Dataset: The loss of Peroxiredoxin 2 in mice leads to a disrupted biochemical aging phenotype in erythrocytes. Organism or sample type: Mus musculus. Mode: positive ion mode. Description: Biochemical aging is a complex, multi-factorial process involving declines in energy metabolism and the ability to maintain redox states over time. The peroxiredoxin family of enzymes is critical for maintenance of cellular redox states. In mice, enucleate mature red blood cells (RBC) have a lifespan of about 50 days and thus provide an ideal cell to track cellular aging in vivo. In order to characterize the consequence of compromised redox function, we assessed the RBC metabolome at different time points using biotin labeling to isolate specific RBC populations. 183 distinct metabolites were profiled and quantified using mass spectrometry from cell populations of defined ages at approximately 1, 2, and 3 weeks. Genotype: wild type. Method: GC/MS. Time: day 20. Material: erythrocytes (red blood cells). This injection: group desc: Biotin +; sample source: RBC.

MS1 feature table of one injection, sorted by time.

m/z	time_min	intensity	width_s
144.2	5.43	8.3e4	1
112.2	5.44	1.3e5	3
69.1	5.44	2.1e5	3
98.2	5.44	2.0e5	2
83.4	5.44	7.9e4	3
96.6	5.45	6.6e4	3
124.2	5.45	6.6e4	2
68.2	5.45	6.1e4	4
96.0	5.45	1.1e5	2
57.1	5.45	8.5e4	2
82.1	5.45	7.6e4	2
78.0	5.45	7.3e4	4
55.1	5.46	1.4e5	3
87.1	5.46	7.9e4	1
97.3	5.46	6.6e4	3
125.2	5.46	2.3e5	1
97.8	5.46	1.2e5	3
54.2	5.46	6.3e4	3
132.8	5.48	7.5e4	3
58.1	5.48	1.4e5	4
211.1	5.48	1.1e5	1
120.2	5.48	7.4e4	1
281.1	5.49	1.6e5	3
189.2	5.49	7.2e4	2
148.4	5.49	7.1e4	1
146.2	5.50	6.6e4	3
131.1	5.51	6.7e4	3
96.1	5.52	1.1e5	2
77.9	5.52	1.0e5	2
102.2	5.52	7.2e4	1
170.2	5.52	6.4e4	1
392.2	5.55	1.4e5	2
188.8	5.56	1.0e5	1
66.0	5.56	7.1e4	2
151.1	5.56	6.0e4	1
205.1	5.56	2.7e5	1
100.0	5.56	2.2e5	2
223.2	5.56	2.0e5	2
148.1	5.56	2.0e5	4
59.1	5.56	1.5e5	1
209.1	5.56	1.5e5	2
189.2	5.56	1.4e5	1
336.2	5.56	1.1e5	1
145.8	5.56	1.1e5	2
190.1	5.56	1.1e5	1
168.2	5.56	1.0e5	1
232.3	5.56	8.3e4	1
247.3	5.56	8.1e4	1
218.6	5.56	6.5e4	1
105.2	5.56	6.2e4	1
206.2	5.56	1.6e5	2
219.5	5.56	1.1e5	1
167.7	5.56	1.1e5	2
174.0	5.56	9.3e4	1
120.1	5.56	9.2e4	2
70.1	5.56	7.3e4	3
172.2	5.56	7.1e4	1
57.2	5.56	7.0e4	1
71.0	5.56	6.7e4	2
102.3	5.56	5.9e4	1
188.2	5.57	1.9e5	2
100.5	5.57	6.8e4	1
206.7	5.58	2.3e5	1
117.1	5.58	6.0e4	1
56.1	5.61	1.1e5	2
70.9	5.63	8.4e4	1
55.0	5.63	7.7e4	1
221.1	5.63	2.8e5	1
176.9	5.63	2.5e5	2
59.1	5.63	2.0e5	1
150.2	5.63	1.9e5	1
191.2	5.63	1.6e5	1
167.8	5.63	1.1e5	1
130.2	5.63	9.5e4	1
78.0	5.63	9.5e4	2
118.9	5.63	8.4e4	2
158.3	5.63	8.3e4	1
267.1	5.63	7.9e4	1
145.4	5.63	7.5e4	1
135.1	5.63	7.0e4	1
133.0	5.63	2.5e5	1
131.1	5.63	2.5e5	1
266.2	5.63	2.0e5	1
243.1	5.63	1.6e5	2
76.1	5.63	1.5e5	3
152.2	5.63	1.4e5	1
242.1	5.63	1.3e5	1
71.3	5.63	1.2e5	2
168.2	5.63	1.2e5	1
117.1	5.63	1.1e5	1
316.2	5.63	9.6e4	1
70.1	5.63	9.3e4	2
119.3	5.63	8.6e4	2
244.1	5.63	8.3e4	2
224.2	5.63	8.3e4	1
134.1	5.63	8.0e4	2
120.0	5.63	7.8e4	3
178.2	5.63	7.5e4	2
189.2	5.63	6.5e4	3
107.0	5.63	6.2e4	2
137.2	5.63	6.1e4	2
115.1	5.63	6.0e4	2
177.3	5.64	1.8e5	1
58.1	5.64	1.0e5	2
84.0	5.64	6.4e4	2
57.1	5.64	6.3e4	2
102.4	5.64	6.0e4	3
281.2	5.64	2.8e5	2
66.1	5.64	8.2e4	2
281.0	5.65	1.6e5	2
187.7	5.65	6.0e4	2
68.5	5.65	8.0e4	3
170.1	5.66	7.0e4	4
125.0	5.67	6.5e4	1
96.1	5.68	9.2e4	3
59.0	5.68	1.4e5	2
120.1	5.68	7.3e4	3
99.0	5.69	6.6e4	2
56.1	5.69	1.3e5	2
392.2	5.69	6.8e4	1
281.1	5.70	1.6e5	3
70.1	5.70	9.0e4	2
86.1	5.71	8.8e4	2
282.2	5.73	6.3e4	3
188.4	5.73	6.9e4	1
130.2	5.74	1.7e5	1
174.1	5.74	1.4e5	1
217.2	5.74	7.0e4	1
202.3	5.75	1.1e5	1
145.7	5.75	8.0e4	2
131.3	5.75	7.7e4	1
174.4	5.75	6.2e4	1
129.8	5.75	1.1e5	1
75.8	5.75	8.2e4	2
100.1	5.75	6.0e4	1
192.2	5.76	1.4e5	6
206.0	5.77	6.8e4	2
77.6	5.77	6.4e4	5
188.2	5.78	1.2e5	5
208.0	5.79	1.5e5	2
190.8	5.79	1.1e5	1
96.0	5.79	8.4e4	3
255.1	5.79	6.1e4	2
132.9	5.79	1.2e5	1
225.1	5.79	9.0e4	1
212.1	5.79	6.6e4	2
103.0	5.80	6.5e4	2
189.2	5.80	5.9e4	3
69.1	5.80	1.3e5	10
146.3	5.81	1.2e5	3
173.3	5.81	1.2e5	1
253.1	5.81	1.1e5	1
56.1	5.82	8.2e4	1
193.1	5.82	8.2e4	3
131.1	5.83	8.2e4	2
209.2	5.83	1.1e5	6
191.2	5.83	2.1e5	1
190.3	5.83	8.9e4	2
206.7	5.85	1.8e5	2
145.7	5.85	6.9e4	1
205.5	5.85	5.9e4	3
63.1	5.86	6.1e4	1
146.3	5.88	1.2e5	2
192.2	5.89	1.6e5	2
131.1	5.90	9.0e4	1
96.1	5.90	6.9e4	2
206.3	5.94	9.5e4	3
133.3	5.95	8.5e4	1
208.9	5.95	8.4e4	1
132.8	5.96	6.3e4	2
145.8	5.98	2.0e5	2
100.0	5.98	1.0e5	2
77.9	5.98	9.7e4	3
59.1	5.98	1.3e5	1
131.1	5.98	9.8e4	3
79.1	5.98	8.8e4	2
132.2	5.98	8.8e4	1
145.0	5.98	7.2e4	2
66.1	5.99	2.0e5	2
72.1	5.99	1.9e5	4
190.2	5.99	1.6e5	2
130.1	5.99	1.4e5	2
99.1	5.99	1.2e5	1
187.8	5.99	7.9e4	2
173.1	5.99	7.6e4	1
87.0	5.99	7.4e4	2
58.1	5.99	6.1e4	3
70.1	5.99	6.6e4	1
129.5	5.99	5.9e4	2
172.2	6.00	9.4e4	2
98.5	6.00	6.4e4	1
56.3	6.00	6.4e4	3
96.2	6.02	9.7e4	2
188.2	6.02	1.2e5	6
192.1	6.03	2.7e5	2
191.1	6.03	1.4e5	3
177.2	6.03	6.6e4	2
77.9	6.04	9.2e4	1
190.0	6.04	8.1e4	1
163.1	6.04	7.6e4	1
150.0	6.04	6.7e4	1
179.2	6.04	6.7e4	2
206.4	6.06	1.2e5	2
193.2	6.07	6.8e4	3
146.6	6.09	1.9e5	3
76.8	6.09	1.4e5	1
52.6	6.09	6.5e4	1
71.6	6.09	6.4e4	2
66.0	6.10	8.1e4	2
84.1	6.12	6.6e4	2
100.3	6.13	7.3e4	3
100.0	6.13	2.0e5	2
128.2	6.13	1.5e5	1
96.1	6.13	8.1e4	1
114.9	6.14	1.7e5	2
196.2	6.14	8.5e4	1
117.1	6.16	6.1e4	2
174.0	6.17	6.3e4	1
203.3	6.18	1.7e5	1
96.0	6.18	1.0e5	4
201.2	6.18	6.4e4	2
280.0	6.19	2.7e5	1
220.6	6.19	2.6e5	1
161.1	6.19	2.4e5	1
150.1	6.19	2.3e5	1
290.6	6.19	2.3e5	1
166.1	6.19	2.3e5	1
287.0	6.19	2.2e5	1
291.2	6.19	2.1e5	1
106.2	6.19	2.1e5	1
129.1	6.19	2.0e5	1
85.1	6.19	2.0e5	1
56.2	6.19	1.8e5	1
287.9	6.19	1.7e5	1
88.1	6.19	1.6e5	1
288.7	6.19	1.5e5	1
254.1	6.19	1.5e5	1
239.1	6.19	1.5e5	1
309.2	6.19	1.5e5	1
164.2	6.19	1.5e5	2
84.4	6.19	1.4e5	1
175.0	6.19	1.2e5	2
251.3	6.19	1.1e5	1
279.1	6.19	9.7e4	1
125.2	6.19	9.2e4	1
112.2	6.19	8.5e4	1
218.5	6.19	8.5e4	2
277.9	6.19	8.3e4	1
307.8	6.19	6.9e4	1
126.2	6.19	6.4e4	1
97.0	6.19	6.3e4	1
94.9	6.19	6.3e4	1
64.2	6.19	5.9e4	1
104.0	6.19	2.7e5	1
79.0	6.19	2.5e5	1
188.0	6.19	2.3e5	1
309.7	6.19	2.3e5	1
188.5	6.19	2.2e5	1
176.2	6.19	1.9e5	1
220.1	6.19	1.7e5	1
113.0	6.19	1.5e5	2
289.7	6.19	1.5e5	1
101.1	6.19	1.4e5	1
175.3	6.19	1.3e5	2
266.6	6.19	1.2e5	2
66.1	6.19	1.2e5	2
63.1	6.19	1.1e5	1
53.1	6.19	1.1e5	1
121.7	6.19	1.1e5	1
252.1	6.19	1.0e5	2
83.1	6.19	1.0e5	2
219.1	6.19	9.4e4	1
108.1	6.19	8.4e4	1
54.3	6.19	8.0e4	2
237.1	6.19	8.0e4	1
86.1	6.19	7.9e4	2
278.4	6.19	7.9e4	2
124.1	6.19	7.7e4	1
266.1	6.19	7.2e4	1
125.8	6.19	6.9e4	2
306.0	6.19	6.4e4	1
187.3	6.19	6.3e4	1
217.8	6.19	6.2e4	2
51.1	6.19	1.2e5	1
111.3	6.19	6.1e4	1
145.5	6.21	6.9e4	1
127.2	6.22	2.8e5	1
71.9	6.22	2.4e5	2
56.1	6.22	2.3e5	2
69.1	6.22	1.9e5	4
133.1	6.22	1.3e5	1
144.3	6.22	9.5e4	4
159.4	6.22	8.0e4	2
128.1	6.22	2.6e5	2
146.1	6.22	1.2e5	1
98.1	6.22	1.0e5	2
99.2	6.22	6.6e4	3
113.9	6.23	1.0e5	2
143.2	6.23	8.2e4	4
99.8	6.23	6.4e4	2
169.8	6.24	6.8e4	1
56.1	6.27	6.9e4	1
206.3	6.27	6.6e4	3
146.5	6.27	1.8e5	2
314.2	6.28	8.8e4	1
131.1	6.28	7.2e4	1
96.1	6.28	7.9e4	2
190.6	6.30	6.8e4	2
193.1	6.31	8.8e4	2
189.2	6.31	6.2e4	1
77.9	6.33	6.0e4	2
145.5	6.33	6.7e4	1
208.0	6.36	1.9e5	2
72.5	6.36	2.4e5	1
209.1	6.36	9.5e4	5
191.1	6.37	8.5e4	2
193.1	6.38	7.0e4	2
206.2	6.39	1.0e5	1
316.3	6.40	1.6e5	1
131.2	6.40	6.2e4	2
72.2	6.41	2.0e5	3
266.1	6.41	8.8e4	1
162.8	6.41	7.1e4	1
71.2	6.41	6.2e4	3
151.1	6.41	6.0e4	2
267.2	6.41	6.7e4	1
141.3	6.42	2.0e5	1
140.2	6.42	7.4e4	1
118.2	6.42	6.3e4	2
58.3	6.43	6.1e4	1
146.1	6.44	9.0e4	2
342.1	6.45	6.6e4	3
112.0	6.45	2.6e5	1
69.0	6.45	1.7e5	1
224.2	6.45	1.5e5	2
56.1	6.45	1.4e5	2
58.1	6.45	7.5e4	2
98.2	6.46	1.8e5	1
341.0	6.46	1.3e5	3
96.1	6.46	1.1e5	1
205.9	6.46	7.9e4	2
70.1	6.46	6.2e4	2
83.3	6.46	6.1e4	1
195.2	6.46	6.1e4	1
95.0	6.46	6.1e4	1
112.4	6.46	1.8e5	2
59.1	6.46	7.0e4	2
74.1	6.47	1.4e5	3
325.1	6.47	6.7e4	1
206.6	6.48	1.3e5	1
174.3	6.49	1.4e5	1
188.1	6.50	1.2e5	2
298.8	6.50	8.2e4	2
191.3	6.50	7.4e4	2
56.1	6.51	9.2e4	1
191.0	6.51	6.9e4	1
299.1	6.52	1.2e5	2
206.5	6.52	1.8e5	2
282.2	6.53	9.7e4	1
193.1	6.53	8.6e4	1
267.1	6.53	8.2e4	1
56.1	6.53	6.8e4	1
66.1	6.54	8.5e4	2
131.1	6.55	9.0e4	1
149.2	6.55	9.2e4	2
145.3	6.58	1.0e5	2
193.1	6.58	6.5e4	3
72.1	6.58	1.9e5	2
133.1	6.58	9.0e4	3
144.7	6.58	6.4e4	2
206.5	6.58	1.6e5	2
192.2	6.61	1.1e5	7
76.3	6.61	8.8e4	1
282.4	6.64	6.7e4	1
193.2	6.65	6.3e4	1
191.1	6.66	7.7e4	3
299.2	6.66	8.7e4	6
133.1	6.66	7.9e4	5
292.3	6.66	6.1e4	1
208.3	6.66	7.2e4	2
146.6	6.67	1.3e5	2
205.8	6.69	6.9e4	2
299.1	6.70	1.0e5	2
193.1	6.70	6.5e4	2
76.1	6.71	1.0e5	4
77.2	6.71	1.3e5	1
205.5	6.74	1.4e5	2
191.1	6.74	1.4e5	3
295.1	6.75	2.7e5	2
299.0	6.75	1.3e5	3
95.9	6.75	1.2e5	1
410.3	6.75	1.2e5	1
296.1	6.75	1.0e5	1
168.0	6.75	9.6e4	1
221.2	6.75	9.4e4	2
100.2	6.75	8.8e4	1
151.1	6.75	6.9e4	2
225.1	6.75	6.6e4	3
144.3	6.75	1.8e5	2
224.7	6.75	8.8e4	1
